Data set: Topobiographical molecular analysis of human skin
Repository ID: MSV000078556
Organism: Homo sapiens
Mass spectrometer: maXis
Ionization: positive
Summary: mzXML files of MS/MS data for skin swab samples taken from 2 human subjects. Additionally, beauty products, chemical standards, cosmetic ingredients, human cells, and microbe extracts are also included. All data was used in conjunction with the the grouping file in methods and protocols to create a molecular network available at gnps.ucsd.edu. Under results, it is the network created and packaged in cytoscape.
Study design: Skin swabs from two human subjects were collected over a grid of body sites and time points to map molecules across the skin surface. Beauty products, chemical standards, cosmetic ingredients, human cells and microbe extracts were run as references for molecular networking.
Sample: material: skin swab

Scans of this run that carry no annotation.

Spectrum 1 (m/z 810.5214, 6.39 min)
115.076	49
117.086	100
124.079	49
133.085	66
177.110	88
178.108	48
199.122	81
221.136	38
232.125	52
243.120	45
243.146	57
254.141	50
265.163	49
529.316	42
531.341	41
650.394	40
778.262	41
793.527	80

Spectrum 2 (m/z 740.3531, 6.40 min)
105.032	36
111.042	33
129.053	27
133.084	36
168.106	28
177.089	91
177.108	44
199.127	36
201.110	100
221.136	22
243.153	21
265.164	34
377.194	45
401.215	33
529.261	22
577.299	31
578.297	27
705.347	24

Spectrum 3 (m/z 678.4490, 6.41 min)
117.088	7
124.080	7
133.084	21
146.095	12
168.104	10
175.129	6
177.110	13
199.122	14
221.135	13
309.188	7
337.104	64
338.105	8
365.134	100
366.135	19
367.141	7
367.242	11
661.448	14
662.453	12

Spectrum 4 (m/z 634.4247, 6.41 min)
102.067	15
117.088	25
121.063	22
124.077	37
133.084	47
146.091	27
155.097	18
175.136	15
177.111	57
190.118	14
232.125	24
243.148	17
265.164	15
335.259	14
337.101	100
365.127	14
617.424	88
618.430	17

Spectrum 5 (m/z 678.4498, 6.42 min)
102.067	9
117.089	9
131.066	4
133.085	31
146.091	5
155.097	10
175.130	7
177.110	19
199.123	13
221.137	16
243.147	8
265.164	7
337.102	59
338.105	10
365.134	100
366.137	16
367.244	19
661.450	20

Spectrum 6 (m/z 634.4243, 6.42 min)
124.078	75
131.066	26
133.085	63
177.110	60
199.129	38
221.136	43
247.211	23
265.162	27
291.228	40
295.691	23
317.242	28
317.702	23
319.212	27
335.255	29
337.103	87
491.287	23
617.427	100
618.428	77

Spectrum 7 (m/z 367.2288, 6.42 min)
243.097	5
365.135	100

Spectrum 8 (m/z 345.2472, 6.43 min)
83.048	4
101.059	12
105.032	30
106.035	9
107.036	4
111.043	21
129.054	69
130.057	6
147.061	5
158.094	4
163.074	100
164.075	14
165.078	4
215.026	4
215.126	10
255.194	14
273.206	5
327.251	11

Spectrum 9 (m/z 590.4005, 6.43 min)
108.085	14
124.079	29
133.085	36
168.105	15
175.130	11
177.110	43
199.124	15
210.113	13
221.135	35
233.074	12
265.163	15
291.231	36
335.255	12
370.249	12
447.260	17
573.396	100
574.398	28
575.403	21

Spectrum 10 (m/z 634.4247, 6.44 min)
102.064	26
105.031	16
108.081	15
117.089	15
124.081	15
133.084	55
144.073	15
146.091	32
177.089	61
177.109	100
199.125	16
221.138	40
265.164	31
291.230	17
337.100	42
377.194	16
617.421	69
618.429	38

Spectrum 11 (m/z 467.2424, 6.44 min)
105.031	35
145.121	11
157.102	15
163.128	12
175.129	16
176.132	10
177.089	100
178.093	15
186.120	24
217.101	10
349.168	16
385.289	47
386.298	15
389.250	11
390.260	13
447.288	12
464.302	31
465.311	15

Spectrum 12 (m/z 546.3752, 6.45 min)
133.085	24
146.092	10
174.140	6
177.110	19
219.150	7
221.138	7
227.874	6
273.219	7
291.228	19
292.236	7
335.254	9
337.102	14
365.134	8
403.229	29
404.230	11
529.372	100
530.376	26
531.381	11

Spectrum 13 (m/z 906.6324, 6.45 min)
102.067	24
117.090	64
133.083	58
146.094	24
175.130	100
176.132	27
177.108	97
199.120	30
221.138	60
233.173	53
243.152	32
265.166	36
291.216	53
309.226	36
361.718	24
487.219	24
581.430	24
889.636	40

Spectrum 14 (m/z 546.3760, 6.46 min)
121.062	6
131.069	7
133.083	21
177.109	21
221.135	10
247.199	8
291.229	16
297.168	5
315.178	5
317.243	7
335.253	12
337.100	10
403.229	23
404.227	16
405.236	6
529.370	100
530.375	38
531.375	6

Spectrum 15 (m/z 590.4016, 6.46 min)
117.088	15
121.064	11
124.079	27
133.084	29
146.091	20
155.098	16
177.110	46
199.120	15
222.794	11
265.163	13
273.893	13
283.171	14
291.230	38
298.177	14
335.252	12
448.261	12
573.397	100
574.401	39

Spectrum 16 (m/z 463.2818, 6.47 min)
115.076	23
133.084	24
137.101	53
157.104	29
175.130	76
177.114	19
186.120	100
201.109	23
215.142	60
223.156	19
233.172	40
273.192	21
291.220	35
377.200	23
385.298	21
389.252	37
390.246	22
445.280	21

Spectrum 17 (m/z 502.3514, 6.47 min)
121.064	6
133.085	21
165.090	10
177.109	21
221.134	7
253.140	6
261.107	6
265.159	6
271.155	11
291.230	14
335.257	13
359.204	99
360.204	13
361.215	6
379.272	6
485.343	100
486.349	27
487.353	8

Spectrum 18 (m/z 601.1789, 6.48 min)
105.031	24
108.086	14
115.077	19
117.090	35
124.080	29
133.085	100
146.093	35
175.134	18
177.111	59
190.119	20
194.085	14
232.130	14
233.075	23
243.150	22
261.105	16
365.131	33
422.358	15
594.416	16

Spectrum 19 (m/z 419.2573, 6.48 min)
105.032	44
131.972	11
133.082	8
149.062	8
162.996	12
163.073	100
164.080	18
165.081	10
177.095	9
185.111	9
211.146	8
217.092	8
223.091	12
251.039	9
277.163	10
313.193	9
413.760	9
417.188	58

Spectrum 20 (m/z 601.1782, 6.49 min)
102.066	28
115.073	19
117.092	24
124.078	27
133.084	100
146.090	37
149.059	26
155.096	24
177.109	43
210.116	25
221.135	26
233.075	20
261.107	26
265.163	27
365.132	61
366.134	27
593.914	24
594.416	20

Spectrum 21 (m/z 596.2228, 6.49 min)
105.033	43
124.081	7
133.083	20
137.105	8
149.058	38
163.074	100
164.076	9
175.131	10
177.110	17
190.117	12
193.086	28
199.127	11
221.118	21
341.097	35
342.105	10
365.137	7
369.134	9
399.142	9

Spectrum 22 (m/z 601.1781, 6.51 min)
117.090	38
124.079	31
131.071	23
133.084	80
146.091	26
155.098	26
166.087	18
175.130	28
177.111	100
199.124	56
221.135	24
233.174	20
254.141	23
265.165	24
365.134	51
366.136	19
415.251	60
593.912	18

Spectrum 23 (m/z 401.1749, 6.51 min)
106.032	25
123.074	23
127.073	27
158.054	24
195.061	29
199.071	28
213.126	34
217.939	31
254.989	24
268.028	24
274.090	29
290.046	24
307.118	30
317.210	25
359.181	31
382.265	25
399.107	25
399.303	100

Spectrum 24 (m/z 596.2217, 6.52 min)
102.066	16
105.032	81
124.079	19
133.084	26
149.058	69
150.063	17
155.096	35
163.073	100
164.076	16
177.111	48
193.085	35
221.138	33
243.153	13
341.099	65
369.130	13
399.141	20
415.249	14
577.519	13

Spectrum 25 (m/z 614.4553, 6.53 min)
102.066	35
117.090	21
124.081	25
133.083	100
155.097	25
168.102	23
177.109	75
199.123	41
221.136	61
254.143	21
265.163	22
309.191	21
327.194	20
337.102	19
371.231	36
415.249	29
597.456	34
612.457	27

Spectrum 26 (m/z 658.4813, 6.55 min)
102.066	23
108.082	22
117.091	32
124.081	21
133.084	92
137.105	19
146.092	19
166.090	17
168.106	19
175.094	25
177.110	100
190.116	25
199.123	22
210.115	16
221.137	72
265.159	20
459.282	19
641.480	28

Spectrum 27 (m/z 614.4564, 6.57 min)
102.066	39
113.057	21
117.091	25
124.081	31
133.085	100
146.091	22
155.097	29
177.110	71
199.123	30
221.136	59
233.172	24
243.150	21
283.163	20
301.210	21
337.106	20
415.246	25
597.455	47
598.451	29

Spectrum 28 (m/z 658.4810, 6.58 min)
102.067	19
115.073	19
117.090	24
124.078	28
133.085	100
146.093	40
155.099	27
168.104	40
175.130	34
177.110	59
190.120	28
199.124	38
210.108	19
221.137	69
233.170	29
243.148	46
265.165	32
641.481	24

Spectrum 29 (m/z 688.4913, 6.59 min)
102.066	22
108.084	19
117.089	30
124.080	16
133.084	94
146.092	23
155.097	28
168.105	32
175.131	19
177.110	100
190.120	35
199.122	21
221.136	24
243.152	23
265.162	27
309.187	14
671.490	39
672.488	25

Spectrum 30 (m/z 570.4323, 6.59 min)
75.921	21
113.131	19
117.089	29
124.079	56
133.084	58
177.110	64
221.134	29
222.142	24
265.160	24
266.163	26
315.282	22
353.211	21
371.228	58
372.231	23
450.776	20
553.426	100
554.435	45
555.437	25

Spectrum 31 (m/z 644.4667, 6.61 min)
102.066	28
117.090	16
124.080	34
133.084	99
144.077	17
146.092	34
155.098	16
175.092	18
177.110	100
199.123	48
221.137	50
243.147	23
265.161	20
365.133	16
459.273	25
627.467	80
628.472	36
641.485	18

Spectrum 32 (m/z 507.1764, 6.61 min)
105.032	100
106.035	22
117.089	21
118.077	15
133.084	65
146.108	15
163.073	41
166.090	15
177.110	36
177.138	15
210.113	20
221.135	37
239.143	23
265.161	19
309.187	19
313.929	15
327.201	19
481.283	16

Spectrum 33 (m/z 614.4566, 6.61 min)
115.076	9
117.090	17
124.081	9
133.084	35
146.093	8
155.098	12
177.110	29
190.117	9
199.120	11
221.136	13
265.164	10
315.289	11
337.103	8
415.253	20
416.263	10
597.454	100
598.460	33
599.461	10

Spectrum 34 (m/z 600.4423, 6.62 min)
102.067	22
117.090	14
124.079	11
133.085	62
134.088	14
146.091	15
175.131	16
177.111	25
190.120	11
205.137	11
221.135	34
301.276	10
309.189	14
365.132	15
415.249	15
583.440	100
584.448	30
585.431	10

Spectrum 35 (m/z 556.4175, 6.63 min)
111.041	7
124.079	7
133.085	26
177.111	24
201.109	15
221.139	14
257.246	17
258.250	6
273.169	11
301.271	10
328.189	7
371.223	29
401.212	6
428.238	8
448.232	8
512.259	6
539.413	100
540.415	28

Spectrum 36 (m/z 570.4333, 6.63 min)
117.088	9
133.084	28
146.091	14
177.110	14
190.120	9
265.164	7
271.262	12
273.168	7
315.285	13
371.224	33
372.224	7
472.138	7
473.274	7
553.430	100
554.432	25
567.287	7
568.281	20
568.786	13

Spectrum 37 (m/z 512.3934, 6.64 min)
133.084	18
177.111	19
213.218	4
221.138	13
257.244	11
284.181	5
301.272	7
302.275	5
315.293	5
327.201	27
328.204	5
414.754	5
495.388	100
496.392	24
497.394	5
505.859	4
509.401	4
510.410	5

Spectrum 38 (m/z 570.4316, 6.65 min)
102.067	8
117.088	8
124.080	14
133.083	46
146.092	8
155.102	8
177.109	15
221.137	15
229.143	13
243.145	13
265.159	13
315.286	12
371.224	40
372.233	8
553.429	100
554.436	26
568.285	17
568.782	14

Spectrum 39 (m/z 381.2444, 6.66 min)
107.068	5
133.013	6
133.083	22
151.092	16
169.192	8
177.070	6
177.110	12
177.144	5
178.115	6
195.121	44
196.126	8
213.220	6
227.101	12
257.246	7
263.126	6
313.098	6
363.309	100
364.312	32

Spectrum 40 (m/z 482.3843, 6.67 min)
133.084	19
157.116	4
177.109	10
199.122	5
221.135	6
221.165	3
239.151	5
265.160	5
271.259	4
283.173	44
284.178	9
315.283	6
328.087	4
343.210	5
463.117	3
465.375	100
466.380	26
467.374	10

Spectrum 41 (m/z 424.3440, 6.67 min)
133.084	26
134.081	3
159.120	3
169.190	5
177.110	10
195.120	8
213.219	5
221.136	5
239.148	35
240.152	4
243.150	4
257.245	10
301.272	5
318.202	3
363.308	4
407.334	100
408.338	19
409.338	4

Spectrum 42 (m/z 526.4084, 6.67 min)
124.080	4
133.084	20
168.106	4
175.132	4
177.111	13
183.211	7
207.788	4
221.135	10
227.234	5
239.146	6
315.287	4
327.198	32
328.203	8
381.265	4
509.402	100
510.407	31
511.410	8
524.484	4

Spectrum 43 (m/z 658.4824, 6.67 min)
102.065	29
108.081	21
117.089	31
124.079	37
133.084	89
146.092	47
168.105	34
177.110	100
190.116	21
199.123	36
219.120	17
221.134	55
222.138	24
243.148	18
265.161	29
309.193	25
381.261	21
641.482	58

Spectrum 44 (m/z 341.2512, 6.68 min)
105.032	31
161.095	12
162.097	4
163.074	100
164.075	10
205.119	15
339.104	4

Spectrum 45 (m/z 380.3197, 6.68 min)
133.085	27
151.093	7
168.186	8
177.109	34
178.115	7
184.101	7
195.121	69
196.125	14
197.125	6
203.115	7
257.243	16
301.269	9
319.185	7
327.198	7
342.268	15
350.711	7
363.308	100
364.308	47

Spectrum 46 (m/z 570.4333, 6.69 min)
133.084	32
155.098	10
175.131	9
177.088	7
177.109	21
183.207	12
221.137	11
239.147	6
265.160	12
283.174	7
315.284	7
371.226	56
372.232	7
417.186	6
553.430	100
554.430	31
555.432	6
556.440	6

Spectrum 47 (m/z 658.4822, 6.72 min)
102.065	12
115.072	10
117.089	19
124.079	28
133.084	55
146.093	24
155.099	11
168.105	10
177.109	51
199.123	14
221.138	37
265.165	28
271.259	11
315.288	13
353.213	10
459.278	32
641.480	100
642.486	38

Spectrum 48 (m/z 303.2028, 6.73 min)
117.020	3
145.084	100
146.086	11
171.135	6
173.078	7
201.147	14
202.155	5
208.137	3
219.158	4
260.164	3
286.282	3

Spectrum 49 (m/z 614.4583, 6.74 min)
102.065	8
117.089	7
124.078	15
133.084	40
146.091	10
168.104	6
175.093	7
177.110	36
199.122	9
221.137	23
265.160	11
309.189	9
315.286	10
327.197	9
415.252	31
597.456	100
598.458	32
599.465	7

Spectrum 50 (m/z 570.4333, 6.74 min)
102.065	4
124.076	4
133.083	19
177.110	14
183.210	5
221.136	12
265.162	4
271.260	8
309.189	5
315.287	6
316.285	4
327.201	4
353.213	4
371.224	37
372.229	8
509.404	5
553.429	100
554.432	27

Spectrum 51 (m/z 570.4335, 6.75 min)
124.079	3
133.084	34
146.091	3
177.110	20
183.209	3
221.137	8
265.163	4
271.260	4
309.188	5
315.286	6
327.197	3
371.225	33
372.229	6
373.232	4
553.429	100
554.432	32
555.435	7

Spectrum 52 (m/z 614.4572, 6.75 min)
117.089	8
124.080	6
133.084	34
146.091	13
168.105	10
177.110	27
199.123	7
221.137	18
265.163	10
271.263	13
309.190	10
371.227	6
415.251	35
416.256	16
553.429	7
597.455	100
598.458	30
599.464	9

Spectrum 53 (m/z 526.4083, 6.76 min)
133.084	18
177.110	12
183.209	6
221.137	5
265.162	5
271.260	4
283.173	5
309.189	4
315.288	10
327.199	50
328.201	8
465.377	4
509.403	100
510.407	33
511.408	5

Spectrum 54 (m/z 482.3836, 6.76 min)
133.084	13
134.086	3
177.109	18
178.116	4
183.208	6
195.121	4
221.137	6
239.150	4
265.160	5
283.174	96
284.176	11
285.180	7
315.284	4
465.377	100
466.380	36
467.380	6

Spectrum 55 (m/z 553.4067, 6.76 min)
102.069	23
124.081	20
133.085	100
143.107	20
144.109	16
146.093	20
161.116	16
177.109	55
199.123	25
221.135	17
239.146	22
265.167	33
271.259	25
283.172	22
315.287	21
316.290	17
371.224	63
372.228	34

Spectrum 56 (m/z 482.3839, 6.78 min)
133.085	14
177.110	13
221.135	4
239.147	3
265.163	3
271.261	5
283.174	68
284.176	10
315.285	7
465.377	100
466.381	29
467.380	5

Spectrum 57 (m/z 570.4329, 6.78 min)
117.089	7
131.067	5
133.083	16
146.092	4
177.110	23
178.112	5
183.208	6
221.136	10
265.163	14
271.260	8
283.173	5
315.285	8
327.196	6
371.226	40
372.229	4
553.429	100
554.429	45
555.437	12

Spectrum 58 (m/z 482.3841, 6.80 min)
133.085	18
151.093	3
177.112	14
183.207	4
195.120	3
221.135	6
239.145	8
271.262	9
283.174	85
284.173	11
315.284	6
377.329	4
421.343	3
465.377	100
466.381	29
467.379	9

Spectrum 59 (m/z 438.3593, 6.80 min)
127.147	6
133.084	18
151.094	3
177.110	7
183.207	7
195.123	8
239.148	88
240.150	10
271.260	3
377.317	4
421.351	100
422.354	35
423.357	4

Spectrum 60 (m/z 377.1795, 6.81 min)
101.056	5
105.032	45
106.036	3
107.069	3
111.042	5
129.051	4
133.084	19
151.097	5
165.087	3
177.089	100
178.092	11
183.099	9
195.119	24
196.128	6
197.126	4
201.110	13
255.156	10

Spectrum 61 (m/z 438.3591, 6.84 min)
124.077	8
127.147	6
133.084	27
134.086	7
177.108	9
216.176	5
221.134	9
227.102	19
239.146	100
240.150	10
315.283	9
338.109	6
361.092	6
367.260	9
390.330	5
421.350	88
422.353	41
423.353	9

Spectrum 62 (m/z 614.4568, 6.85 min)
102.067	11
117.089	9
133.084	44
134.087	9
168.107	12
175.126	12
177.110	34
190.116	12
199.125	11
221.136	28
243.148	12
271.260	12
315.285	16
415.251	40
416.258	9
597.453	100
598.459	31
599.458	10

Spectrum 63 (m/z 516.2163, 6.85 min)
105.032	16
123.042	7
177.089	100
178.092	11
377.194	16
378.196	3
499.229	3

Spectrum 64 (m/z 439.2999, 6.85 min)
89.056	4
105.034	5
117.089	5
133.085	8
141.110	4
177.089	6
177.110	5
227.105	6
239.146	35
240.155	6
258.151	4
310.220	4
315.289	4
316.304	4
367.259	20
368.260	8
421.351	100
422.350	22

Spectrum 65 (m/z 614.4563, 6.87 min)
102.065	17
117.087	19
124.080	17
133.083	51
146.091	20
155.097	21
166.091	9
168.106	9
177.110	42
199.124	12
221.134	47
265.159	12
315.288	10
415.252	57
416.252	11
597.457	100
598.461	36
599.461	9

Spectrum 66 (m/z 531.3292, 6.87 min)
101.058	14
111.042	18
124.079	16
129.054	12
133.084	19
177.109	18
201.110	40
221.134	10
273.168	84
274.170	12
313.235	100
314.238	22
315.237	8
331.247	8
401.213	47
402.219	17
513.337	16
514.342	8

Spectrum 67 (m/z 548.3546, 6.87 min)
101.056	10
102.066	12
111.043	21
124.080	10
129.051	19
133.085	16
201.111	40
273.166	90
274.168	17
313.235	100
314.239	32
331.247	19
401.213	75
402.218	17
419.225	9
513.341	33
514.337	9
531.350	30

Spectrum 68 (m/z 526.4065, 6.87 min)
124.080	7
133.084	16
137.105	3
155.098	4
177.111	17
178.112	4
183.207	7
221.135	11
265.163	4
271.260	7
283.170	4
315.289	4
327.199	53
328.201	9
509.401	100
510.403	31
511.411	9
524.221	4

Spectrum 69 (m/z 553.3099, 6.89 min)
102.064	34
108.083	18
124.081	86
127.145	22
133.083	100
146.090	25
171.034	19
177.108	93
178.095	22
183.209	43
199.123	30
221.138	46
228.144	19
265.158	22
310.097	20
327.192	30
371.222	72
372.230	22

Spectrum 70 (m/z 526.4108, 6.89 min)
133.085	18
168.104	3
177.110	13
183.211	8
199.122	4
221.136	7
239.146	4
265.162	4
271.261	6
272.264	3
283.170	6
315.289	5
327.199	51
328.204	15
421.351	3
509.402	100
510.405	26
511.403	5

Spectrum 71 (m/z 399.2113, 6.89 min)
105.032	36
123.039	4
125.127	5
130.976	5
148.054	4
177.090	100
178.091	22
179.096	4
189.109	4
192.120	4
203.052	5
226.241	4
257.050	6
297.066	4
308.028	4
383.323	4
396.281	9
397.288	6

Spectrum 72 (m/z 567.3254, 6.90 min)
101.058	22
102.065	27
124.077	33
133.085	70
146.094	28
177.091	87
177.109	77
190.117	20
212.129	22
221.137	27
233.171	21
234.143	20
243.155	55
371.225	87
377.195	52
509.390	20
553.431	100
554.426	35

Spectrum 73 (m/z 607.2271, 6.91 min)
102.066	34
108.084	17
117.087	33
124.078	30
131.070	14
133.085	63
146.093	21
155.096	38
163.071	22
168.106	15
175.131	22
177.110	100
199.125	28
206.787	17
221.136	36
233.172	12
243.152	14
311.256	13

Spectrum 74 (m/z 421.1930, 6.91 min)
105.033	19
133.084	28
134.087	8
151.097	16
163.079	8
177.089	9
177.109	28
195.121	16
221.136	9
239.146	100
240.153	13
257.190	8
268.921	9
281.058	21
318.110	8
337.101	11
387.296	8
396.213	8
